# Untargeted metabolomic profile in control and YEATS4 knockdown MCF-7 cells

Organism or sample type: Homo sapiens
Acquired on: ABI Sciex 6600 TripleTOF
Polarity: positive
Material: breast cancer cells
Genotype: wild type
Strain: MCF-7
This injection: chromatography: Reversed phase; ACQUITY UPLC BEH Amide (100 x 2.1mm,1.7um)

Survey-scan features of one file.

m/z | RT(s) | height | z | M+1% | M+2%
290.077 | 353 | 1.7e3 | - | - | -
198.082 | 353 | 1.2e3 | - | - | -
357.191 | 354 | 3.6e3 | 1 | 19 | -
310.125 | 354 | 3.5e3 | 1 | 17 | -
274.101 | 354 | 3.0e3 | - | - | -
332.108 | 354 | 2.8e3 | - | - | -
292.114 | 354 | 2.1e3 | - | - | -
690.378 | 354 | 2.0e3 | 2 | 65 | -
213.106 | 354 | 1.8e3 | - | - | -
247.137 | 355 | 3.4e3 | - | - | -
341.195 | 355 | 2.6e3 | - | - | -
350.115 | 355 | 2.5e3 | - | - | -
288.239 | 355 | 2.5e3 | 1 | 19 | -
145.681 | 356 | 2.8e3 | - | - | -
109.079 | 356 | 2.8e3 | - | - | -
360.110 | 356 | 1.2e3 | - | - | -
171.101 | 356 | 6.0e3 | 1 | 15 | 37
132.081 | 356 | 4.1e3 | - | - | -
60.082 | 356 | 3.7e3 | - | - | -
287.145 | 356 | 3.1e3 | - | - | -
192.080 | 356 | 2.7e3 | - | - | -
70.067 | 356 | 2.3e3 | - | - | -
446.286 | 356 | 2.3e3 | 1 | 30 | -
536.186 | 356 | 2.0e3 | 1 | 45 | -
126.106 | 356 | 1.7e3 | - | - | -
187.114 | 356 | 1.7e3 | - | - | -
346.136 | 356 | 1.3e3 | - | - | -
160.102 | 356 | 1.2e3 | - | - | -
222.996 | 356 | 1.2e3 | - | - | -
246.190 | 357 | 2.7e3 | - | - | -
333.102 | 357 | 1.3e3 | - | - | -
168.082 | 357 | 1.2e3 | - | - | -
98.978 | 358 | 8.1e3 | - | - | -
389.230 | 358 | 6.2e3 | - | - | -
123.059 | 358 | 5.8e3 | - | - | -
212.107 | 358 | 3.9e3 | - | - | -
217.114 | 358 | 2.0e3 | - | - | -
327.178 | 358 | 1.6e3 | - | - | -
388.269 | 358 | 1.4e3 | - | - | -
228.083 | 358 | 1.3e3 | - | - | -
